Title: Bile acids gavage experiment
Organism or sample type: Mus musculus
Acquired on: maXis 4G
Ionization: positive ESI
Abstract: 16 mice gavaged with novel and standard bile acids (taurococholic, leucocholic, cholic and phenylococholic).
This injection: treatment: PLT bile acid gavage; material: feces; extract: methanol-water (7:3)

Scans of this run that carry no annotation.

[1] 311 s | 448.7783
MZ         Abund
161.1357   10
195.1391   9
337.2522   11
355.2628   63
356.2623   17
373.2758   13
429.2287   21
430.2300   8
446.2743   9
447.2404   100

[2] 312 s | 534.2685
MZ         Abund
227.1473   5
411.2182   7
429.2307   16
447.2389   78
448.2407   19
465.2500   100
466.2540   23
483.2637   41
484.2638   18
511.2527   8

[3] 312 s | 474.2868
MZ         Abund
211.1357   4
355.2600   8
431.2756   100
432.2170   4
432.2777   29
433.2776   9
443.1810   4
447.2471   7
465.2542   11
474.2930   6

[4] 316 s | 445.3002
MZ         Abund
93.0766    6
111.0460   6
153.1056   16
181.0961   11
287.1919   8
358.7980   6
427.2471   16
427.2981   9
429.2414   6
445.3049   100

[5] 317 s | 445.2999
MZ         Abund
93.0750    8
109.1033   10
121.1016   9
145.0689   8
153.1021   13
157.1076   8
187.1585   13
216.1035   9
427.2488   12
445.3034   100

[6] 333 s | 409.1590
MZ         Abund
91.0584    6
133.1018   6
145.1043   7
220.0511   5
231.2052   5
289.1024   12
290.1072   5
331.2068   5
337.1974   5
409.1591   100

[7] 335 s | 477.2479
MZ         Abund
145.0347   6
335.1852   9
395.2184   8
413.1988   9
413.2305   12
414.2356   9
431.2423   100
432.2440   11
449.2547   93
450.2561   33

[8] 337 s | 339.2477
MZ         Abund
138.0955   13
180.1035   100
181.1048   26
204.0365   13
206.0495   10
222.0478   11
224.0608   17
240.0565   28
242.0719   32
258.0651   12

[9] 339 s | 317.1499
MZ         Abund
124.0802   5
138.0943   9
180.1037   100
181.1056   8
196.0641   4
222.0413   5
224.0586   15
240.0519   24
242.0710   29
258.0672   21

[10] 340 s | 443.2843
MZ         Abund
81.0770    7
143.1150   7
149.0999   8
150.9911   7
153.0993   14
241.9500   7
265.0341   8
331.3308   9
353.0121   8
443.2870   100

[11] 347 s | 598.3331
MZ         Abund
162.0570   100
180.1029   52
190.0514   47
191.0597   14
208.0614   93
209.0636   19
303.1681   16
337.2492   27
462.2660   49
463.2634   18

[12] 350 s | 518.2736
MZ         Abund
395.2217   12
413.2347   62
414.2376   19
431.2469   100
432.2494   27
449.2560   72
450.2679   22
467.2679   58
468.2696   12
496.2645   11

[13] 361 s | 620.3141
MZ         Abund
230.0429   100
231.0459   25
395.2538   36
437.1865   40
477.9843   35
484.2459   38
502.2562   35
520.2720   25
540.0032   44
558.0179   30

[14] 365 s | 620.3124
MZ         Abund
148.0056   56
230.0422   100
395.2517   61
413.2635   39
477.9849   53
484.2449   41
485.2427   32
502.2600   31
520.2608   37
539.9998   87

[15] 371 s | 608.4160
MZ         Abund
339.2651   4
357.2769   100
358.2804   27
359.2826   3
449.2550   9
467.2641   6
608.4178   6

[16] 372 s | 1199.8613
MZ         Abund
415.2808   82
416.2843   20
433.2915   14
434.2951   4
807.5748   100
808.5776   51
809.5800   13

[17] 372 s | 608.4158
MZ         Abund
339.2702   5
357.2776   100
358.2824   24
449.2554   9
467.2659   7
608.4203   6

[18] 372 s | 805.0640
MZ         Abund
357.2771   8
410.3254   4
415.2806   100
416.2842   18
433.2915   19
434.2962   4
608.4193   7
608.9213   6

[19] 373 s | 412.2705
MZ         Abund
135.1207   6
175.1500   6
195.1387   10
201.1630   6
215.1820   9
221.1564   7
247.1715   7
357.2780   100
358.2820   32
359.2918   8

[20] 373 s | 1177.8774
MZ         Abund
339.2685   5
357.2781   100
358.2796   32
375.2875   43
376.2885   13
377.2954   4
767.5862   8
785.5900   38
786.5957   28
787.5928   8

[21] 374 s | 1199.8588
MZ         Abund
413.2634   16
415.2192   7
415.2792   100
416.2809   53
417.2809   11
433.2903   25
434.2895   9
807.5754   75
808.5804   42
809.5816   12

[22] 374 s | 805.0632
MZ         Abund
357.2747   7
410.3244   6
413.2644   18
414.2637   5
415.2803   100
416.2831   13
433.2922   16

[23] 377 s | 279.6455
MZ         Abund
125.0026   31
149.0138   12
169.9353   15
181.0266   15
184.0762   100
185.0777   12
198.9694   26
216.9758   16
240.0938   21
246.9871   17

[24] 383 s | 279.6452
MZ         Abund
104.1113   26
112.9937   15
131.0044   12
149.0130   12
172.9559   11
180.9593   12
184.0744   100
190.9659   21
216.9781   37
228.9778   26

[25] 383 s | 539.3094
MZ         Abund
104.1116   54
146.9863   5
184.0744   3
337.2668   6
483.2471   100
484.2505   8
502.3289   3

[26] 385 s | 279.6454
MZ         Abund
86.1014    23
104.1126   28
112.9954   26
125.0000   16
136.9334   17
149.0127   28
180.9578   12
184.0757   100
190.9657   23
216.9808   33

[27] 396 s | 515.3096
MZ         Abund
104.1112   55
146.9830   6
313.2715   8
459.2460   100
460.2508   8
478.3247   7
515.3109   4

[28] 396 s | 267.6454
MZ         Abund
104.1110   41
112.9953   18
125.0015   19
131.0052   15
149.0156   18
172.9519   16
184.0741   100
190.9638   30
216.9793   42
228.9778   21

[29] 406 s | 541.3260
MZ         Abund
86.1005    5
104.1123   44
146.9882   5
184.0752   8
339.2860   6
485.1845   5
485.2610   100
486.2562   4
504.3616   4
539.3097   18

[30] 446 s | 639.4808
MZ         Abund
184.0764   8
321.2107   12
339.2196   47
340.2213   12
357.2319   100
358.2312   17
375.2433   42
376.2462   19
542.2509   7
639.4750   11
